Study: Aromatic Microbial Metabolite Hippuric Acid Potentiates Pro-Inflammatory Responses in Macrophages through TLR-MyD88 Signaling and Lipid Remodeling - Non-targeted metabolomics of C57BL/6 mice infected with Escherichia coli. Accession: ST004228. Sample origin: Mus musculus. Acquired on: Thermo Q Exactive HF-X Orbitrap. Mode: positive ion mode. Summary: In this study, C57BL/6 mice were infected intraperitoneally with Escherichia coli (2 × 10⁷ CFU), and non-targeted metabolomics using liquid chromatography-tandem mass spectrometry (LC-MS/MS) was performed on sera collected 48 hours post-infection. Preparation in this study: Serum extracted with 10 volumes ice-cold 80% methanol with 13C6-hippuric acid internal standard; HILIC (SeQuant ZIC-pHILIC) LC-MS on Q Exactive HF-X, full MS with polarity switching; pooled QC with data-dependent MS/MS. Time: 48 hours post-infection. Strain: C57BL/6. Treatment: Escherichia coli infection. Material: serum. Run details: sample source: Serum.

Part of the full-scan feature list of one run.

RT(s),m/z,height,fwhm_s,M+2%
916,271.9757,2.6e5,122,-
918,239.1396,3.6e6,6,-
921,152.1286,1.9e6,14,-
922,149.0238,6.5e6,8,-
922,109.1016,9.0e5,49,-
922,214.9277,3.0e5,100,-
923,212.0900,5.4e5,28,-
924,115.0758,2.8e5,108,-
925,135.1020,5.5e6,44,-
926,156.0773,2.4e6,12,-
926,156.9911,8.3e5,215,-
927,118.0866,5.8e6,8,-
927,214.0915,3.5e6,32,-
927,172.1337,2.6e6,32,-
927,217.1077,2.5e6,57,-
929,171.1133,4.5e6,5,-
929,239.1397,3.9e6,26,-
929,376.8940,3.2e5,109,-
931,123.0407,1.2e6,303,-
932,149.0239,6.7e6,8,-
932,212.1032,3.7e5,23,-
932,552.8585,2.6e5,85,-
933,235.9670,6.8e5,139,-
934,158.9612,8.5e5,13,-
935,171.1133,4.2e6,22,-
935,61.0400,1.8e6,30,-
935,190.1080,1.5e6,35,-
935,259.9671,4.0e5,226,-
935,176.9765,3.1e5,18,-
936,151.0970,9.3e5,19,-
936,212.1005,4.6e5,11,-
938,152.1286,2.0e6,17,-
939,118.0866,6.0e6,25,-
939,550.8825,8.0e5,103,-
940,374.9179,2.9e6,41,-
940,396.8877,3.6e5,40,-
940,276.9312,3.0e5,10,-
940,574.8281,3.0e5,83,-
941,302.9763,2.7e5,19,-
942,572.8643,6.9e5,8,-
